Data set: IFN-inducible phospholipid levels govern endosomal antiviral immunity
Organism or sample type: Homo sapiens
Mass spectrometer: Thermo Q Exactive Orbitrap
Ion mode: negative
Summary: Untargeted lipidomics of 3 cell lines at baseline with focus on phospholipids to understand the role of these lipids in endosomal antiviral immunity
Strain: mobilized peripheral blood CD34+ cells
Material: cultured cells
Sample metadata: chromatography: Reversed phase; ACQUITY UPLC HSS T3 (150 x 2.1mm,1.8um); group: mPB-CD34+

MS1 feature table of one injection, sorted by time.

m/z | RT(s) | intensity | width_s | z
872.6455 | 916 | 8.7e3 | 7 | -
358.9968 | 917 | 3.6e4 | 14 | -
626.5511 | 917 | 3.4e4 | 6 | -
426.9841 | 917 | 2.0e4 | 15 | -
920.6081 | 917 | 2.0e4 | 11 | -
509.1499 | 917 | 1.4e4 | 10 | -
269.9169 | 917 | 1.2e4 | 6 | -
240.9795 | 917 | 1.2e4 | 7 | -
374.9706 | 917 | 9.1e3 | 8 | -
292.9672 | 917 | 8.8e3 | 8 | -
155.8867 | 918 | 3.6e4 | 7 | -
178.8883 | 918 | 2.8e4 | 17 | -
291.0091 | 918 | 2.6e4 | 15 | -
160.8860 | 918 | 2.4e4 | 10 | -
163.8885 | 918 | 2.4e4 | 7 | -
438.9399 | 918 | 2.2e4 | 14 | -
258.9019 | 918 | 2.2e4 | 8 | -
288.9487 | 918 | 2.1e4 | 14 | -
289.9468 | 918 | 1.9e4 | 19 | -
370.9521 | 918 | 1.9e4 | 11 | -
439.9380 | 918 | 1.8e4 | 7 | -
356.9369 | 918 | 1.8e4 | 35 | -
168.9482 | 918 | 1.7e4 | 157 | -
441.0002 | 918 | 1.7e4 | 18 | -
371.9502 | 918 | 1.6e4 | 7 | -
184.9610 | 918 | 1.6e4 | 11 | -
208.9404 | 918 | 1.5e4 | 15 | -
212.9387 | 918 | 1.4e4 | 70 | -
287.9958 | 918 | 1.0e4 | 28 | -
507.1496 | 918 | 9.7e3 | 8 | -
180.8904 | 918 | 8.9e3 | 18 | -
373.0123 | 920 | 1.7e4 | 26 | -
336.8599 | 921 | 3.5e4 | 4 | -
161.0453 | 921 | 2.6e4 | 6 | -
191.0563 | 921 | 2.5e4 | 6 | -
786.5329 | 921 | 1.6e4 | 6 | -
173.0819 | 921 | 1.3e4 | 21 | -
810.5326 | 921 | 1.2e4 | 4 | -
227.1296 | 921 | 1.0e4 | 6 | -
256.8667 | 923 | 3.8e4 | 10 | -
254.8662 | 923 | 3.2e4 | 10 | -
437.2694 | 923 | 2.6e4 | 6 | -
253.8671 | 923 | 2.5e4 | 10 | -
250.8681 | 923 | 2.3e4 | 8 | -
258.8690 | 923 | 1.6e4 | 8 | -
255.8674 | 923 | 1.5e4 | 10 | -
172.8896 | 923 | 1.3e4 | 21 | -
162.0193 | 923 | 1.2e4 | 99 | -
673.4848 | 923 | 1.2e4 | 6 | -
269.1772 | 923 | 1.1e4 | 6 | -
338.0680 | 923 | 8.3e3 | 11 | -
225.0047 | 923 | 7.5e3 | 8 | -
215.0054 | 923 | 6.5e3 | 18 | -
469.0311 | 923 | 6.4e3 | 21 | -
314.9703 | 923 | 4.6e3 | 20 | -
154.9470 | 924 | 3.2e4 | 13 | -
172.9578 | 924 | 2.4e4 | 12 | -
246.9820 | 924 | 2.0e4 | 59 | -
216.8617 | 924 | 9.8e3 | 8 | -
219.8608 | 924 | 9.5e3 | 10 | -
178.8914 | 924 | 8.1e3 | 6 | -
217.8547 | 924 | 8.1e3 | 7 | -
482.2564 | 924 | 7.9e3 | 10 | -
338.8589 | 924 | 7.6e3 | 15 | -
410.9892 | 924 | 7.1e3 | 32 | -
537.2857 | 924 | 6.1e3 | 12 | -
257.2134 | 924 | 4.5e3 | 21 | -
322.8489 | 924 | 4.3e3 | 8 | -
274.8579 | 925 | 3.3e4 | 13 | -
320.8526 | 925 | 3.2e4 | 8 | -
273.8842 | 925 | 3.0e4 | 7 | -
192.8827 | 925 | 2.8e4 | 20 | -
196.8856 | 925 | 2.6e4 | 14 | -
216.8543 | 925 | 2.5e4 | 14 | -
260.8192 | 925 | 2.5e4 | 11 | -
256.8211 | 925 | 2.1e4 | 10 | -
354.0628 | 925 | 2.0e4 | 16 | -
154.9747 | 925 | 1.9e4 | 7 | -
276.8602 | 925 | 1.9e4 | 11 | -
207.8788 | 925 | 1.9e4 | 16 | -
282.9189 | 925 | 1.8e4 | 11 | -
267.8627 | 925 | 1.7e4 | 8 | -
276.9203 | 925 | 1.7e4 | 8 | -
243.8249 | 925 | 1.7e4 | 13 | -
193.8841 | 925 | 1.7e4 | 18 | -
280.9180 | 925 | 1.5e4 | 15 | -
261.8203 | 925 | 1.5e4 | 11 | -
319.8488 | 925 | 1.3e4 | 7 | -
201.8801 | 925 | 1.2e4 | 11 | -
275.8634 | 925 | 1.2e4 | 10 | -
551.3023 | 925 | 1.1e4 | 10 | -
222.8602 | 925 | 1.1e4 | 10 | -
245.8251 | 925 | 1.1e4 | 12 | -
278.9180 | 925 | 1.1e4 | 14 | -
279.9195 | 925 | 9.9e3 | 15 | -
220.8598 | 925 | 9.3e3 | 10 | -
380.9500 | 925 | 9.3e3 | 23 | -
294.8325 | 925 | 9.3e3 | 10 | -
248.8268 | 925 | 8.9e3 | 8 | -
281.9186 | 925 | 8.9e3 | 8 | -
